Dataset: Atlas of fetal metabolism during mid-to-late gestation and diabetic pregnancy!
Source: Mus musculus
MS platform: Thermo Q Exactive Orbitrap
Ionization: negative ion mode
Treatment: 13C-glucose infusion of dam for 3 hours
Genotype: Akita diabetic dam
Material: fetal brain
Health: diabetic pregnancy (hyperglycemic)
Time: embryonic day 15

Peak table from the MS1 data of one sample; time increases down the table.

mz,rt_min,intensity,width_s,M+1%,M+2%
182.929,8.54,2.9e4,47,-,-
274.041,8.54,2.6e4,28,-,-
134.960,8.54,2.3e4,50,-,-
131.025,8.54,2.1e4,12,-,-
243.027,8.60,2.5e5,19,-,-
115.049,8.60,2.4e5,32,-,-
193.027,8.60,2.1e5,25,-,-
492.065,8.60,1.7e5,16,-,-
398.129,8.60,1.5e5,19,13,-
146.027,8.60,8.1e4,25,-,-
464.046,8.60,7.0e4,16,-,-
286.033,8.60,7.0e4,19,-,-
633.084,8.60,6.5e4,13,-,-
212.506,8.60,6.0e4,19,-,-
514.049,8.60,4.6e4,16,-,-
339.056,8.60,4.2e4,19,-,-
147.009,8.60,4.1e4,56,-,-
192.013,8.60,4.0e4,29,-,-
117.052,8.60,3.7e4,25,-,-
888.110,8.60,3.5e4,13,-,-
117.005,8.60,3.0e4,16,-,-
426.045,8.60,2.9e4,16,-,-
251.003,8.60,2.9e4,16,-,-
247.065,8.60,2.2e4,25,-,-
249.149,8.60,2.1e4,32,-,-
219.977,8.65,1.6e5,32,-,-
567.039,8.65,1.1e5,19,-,-
708.059,8.65,9.3e4,16,-,-
323.077,8.65,7.4e4,22,-,-
849.077,8.65,5.2e4,13,-,-
147.075,8.65,4.9e4,16,-,-
331.036,8.65,3.6e4,13,-,-
236.077,8.65,3.1e4,19,-,-
447.094,8.65,2.4e4,16,-,-
159.065,8.65,2.1e4,35,-,-
332.038,8.65,2.0e4,13,-,-
254.053,8.65,2.0e4,16,-,-
157.086,8.65,2.0e4,32,-,-
114.957,8.65,1.9e4,19,-,-
563.067,8.70,2.2e5,16,-,-
141.007,8.70,1.7e5,22,-,-
167.996,8.70,1.3e5,19,-,-
260.088,8.70,8.8e4,28,-,-
467.090,8.70,8.2e4,19,-,-
180.003,8.70,7.8e4,22,-,-
223.993,8.70,7.0e4,22,-,-
233.077,8.70,6.8e4,41,-,-
240.017,8.70,6.3e4,32,-,-
195.968,8.70,3.9e4,19,-,-
179.990,8.70,3.7e4,22,-,-
464.004,8.70,3.5e4,13,-,-
539.148,8.70,2.8e4,13,-,-
313.170,8.70,2.7e4,19,-,-
161.992,8.76,2.6e5,22,-,-
704.086,8.76,2.6e5,16,-,-
444.031,8.76,2.1e5,19,-,-
845.105,8.76,2.0e5,16,-,-
340.996,8.76,1.6e5,16,-,-
140.033,8.76,1.4e5,16,-,-
139.999,8.76,1.1e5,16,-,-
351.099,8.76,1.1e5,22,-,-
986.124,8.76,9.9e4,13,-,-
585.050,8.76,9.5e4,16,-,-
295.080,8.76,8.4e4,19,-,-
726.068,8.76,7.1e4,16,-,-
103.030,8.76,6.2e4,16,-,-
201.051,8.76,6.0e4,16,-,-
112.960,8.76,5.6e4,689,-,-
276.083,8.76,4.4e4,19,-,-
179.996,8.76,4.4e4,25,-,-
78.939,8.76,4.2e4,41,-,-
231.027,8.76,3.7e4,19,-,-
172.024,8.76,3.6e4,31,-,-
78.950,8.76,3.1e4,25,-,-
350.048,8.76,2.5e4,13,-,-
177.966,8.76,2.2e4,13,-,-
182.976,8.76,2.0e4,31,-,-
102.026,8.81,2.0e5,16,-,-
219.061,8.81,1.7e5,16,-,-
217.988,8.81,1.6e5,19,-,-
190.034,8.81,1.5e5,25,-,-
407.106,8.81,1.3e5,13,-,-
163.024,8.81,1.0e5,44,-,-
303.094,8.81,9.9e4,16,-,-
246.072,8.81,8.7e4,16,-,-
274.140,8.81,6.9e4,22,-,-
295.966,8.81,5.0e4,13,-,-
448.112,8.81,4.7e4,28,-,-
80.964,8.81,4.3e4,16,-,-
184.967,8.81,3.8e4,19,-,-
248.077,8.81,3.5e4,22,-,-
464.095,8.81,2.2e4,16,-,-
318.977,8.81,2.0e4,13,-,-
331.071,8.81,1.9e4,16,-,-
118.997,8.81,1.8e4,28,-,-
221.059,8.86,2.5e5,19,-,-
139.994,8.86,2.3e5,25,-,-
379.007,8.86,2.3e5,13,-,-
297.955,8.86,1.3e5,13,-,-
400.988,8.86,1.3e5,13,-,-
183.028,8.86,1.2e5,63,-,-
400.041,8.86,4.9e4,28,-,-
185.027,8.86,4.0e4,88,-,-
302.064,8.86,3.1e4,16,-,-
95.004,8.86,2.8e4,41,-,-
79.955,8.86,2.4e4,31,-,-
229.011,8.91,1.9e5,25,-,-
259.970,8.91,1.5e5,22,-,-
103.002,8.91,1.4e5,22,-,-
364.064,8.91,1.1e5,16,-,-
476.983,8.91,1.1e5,13,-,-
284.008,8.91,7.9e4,13,-,-
377.921,8.91,6.2e4,12,-,-
319.036,8.91,6.0e4,16,-,-
498.966,8.91,5.8e4,12,-,-
78.976,8.91,3.1e4,32,-,-
260.124,8.91,3.0e4,13,-,-
170.996,8.97,2.0e5,59,-,-
96.979,8.97,1.9e5,28,-,-
96.959,8.97,1.6e5,34,-,-
357.946,8.97,1.5e5,22,-,-
326.988,8.97,1.4e5,16,-,-
217.046,8.97,1.3e5,19,-,-
287.994,8.97,1.3e5,19,-,-
291.012,8.97,9.9e4,19,-,-
203.066,8.97,9.8e4,22,-,-
574.960,8.97,9.0e4,12,-,-
672.937,8.97,7.9e4,12,-,-
118.950,8.97,7.8e4,73,-,-
420.021,8.97,7.2e4,12,-,-
431.036,8.97,6.8e4,19,-,-
404.052,8.97,6.6e4,28,-,-
399.070,8.97,6.2e4,19,-,-
445.018,8.97,5.5e4,16,-,-
503.160,8.97,5.2e4,25,-,-
335.072,8.97,4.9e4,16,-,-
210.007,8.97,4.9e4,22,-,-
194.996,8.97,4.7e4,16,-,-
396.000,8.97,4.7e4,15,-,-
283.023,8.97,4.6e4,13,-,-
139.006,8.97,4.4e4,28,-,-
210.033,8.97,3.8e4,22,-,-
440.033,8.97,3.3e4,16,-,-
220.883,9.02,2.4e5,19,-,-
96.993,9.02,2.3e5,28,-,-
195.017,9.02,2.2e5,22,-,-
433.941,9.02,1.7e5,19,-,-
531.918,9.02,1.4e5,15,-,-
96.971,9.02,1.2e5,19,-,-
455.924,9.02,1.1e5,22,-,-
96.942,9.02,1.1e5,34,-,-
182.988,9.02,1.1e5,56,-,-
122.905,9.02,1.1e5,22,-,-
523.997,9.02,9.8e4,22,-,-
336.870,9.02,8.8e4,15,-,-
208.027,9.02,7.3e4,25,-,-
196.894,9.02,7.1e4,28,-,-
176.996,9.02,6.9e4,19,-,-
253.997,9.02,6.3e4,25,-,-
176.943,9.02,5.9e4,15,-,-
134.010,9.02,5.7e4,19,-,-
268.983,9.02,4.3e4,15,-,-
179.039,9.02,4.2e4,19,-,-
232.979,9.02,4.0e4,31,-,-
379.068,9.02,3.4e4,15,-,-
96.962,9.02,3.3e4,25,-,-
284.022,9.07,2.4e5,15,-,-
560.138,9.07,2.0e5,15,-,-
294.927,9.07,2.0e5,19,-,-
105.018,9.07,2.0e5,28,-,-
158.924,9.07,1.8e5,19,-,-
98.972,9.07,1.8e5,25,-,-
314.879,9.07,1.7e5,22,-,-
135.944,9.07,1.5e5,22,-,-
512.821,9.07,1.5e5,19,-,-
355.009,9.07,1.5e5,22,-,-
397.078,9.07,1.3e5,22,-,-
255.912,9.07,1.3e5,22,-,-
182.935,9.07,1.2e5,47,-,-
366.108,9.07,1.1e5,19,-,-
256.909,9.07,1.1e5,15,-,-
432.855,9.07,1.1e5,22,-,-
261.037,9.07,8.4e4,19,-,-
262.002,9.07,8.4e4,19,-,-
252.038,9.07,6.3e4,28,-,-
335.100,9.07,6.3e4,15,-,-
225.061,9.07,6.1e4,19,-,-
219.035,9.07,5.4e4,22,-,-
318.860,9.07,5.4e4,12,-,-
382.995,9.07,5.3e4,15,-,-
318.988,9.07,5.3e4,25,-,-
137.939,9.07,5.1e4,25,-,-
141.018,9.07,5.0e4,28,-,-
553.900,9.07,4.9e4,19,-,-
401.029,9.07,4.8e4,12,-,-
256.917,9.07,4.2e4,15,-,-
396.082,9.07,3.7e4,12,-,-
342.056,9.07,3.7e4,16,-,-
311.168,9.07,3.6e4,37,-,-
332.890,9.07,3.0e4,19,-,-
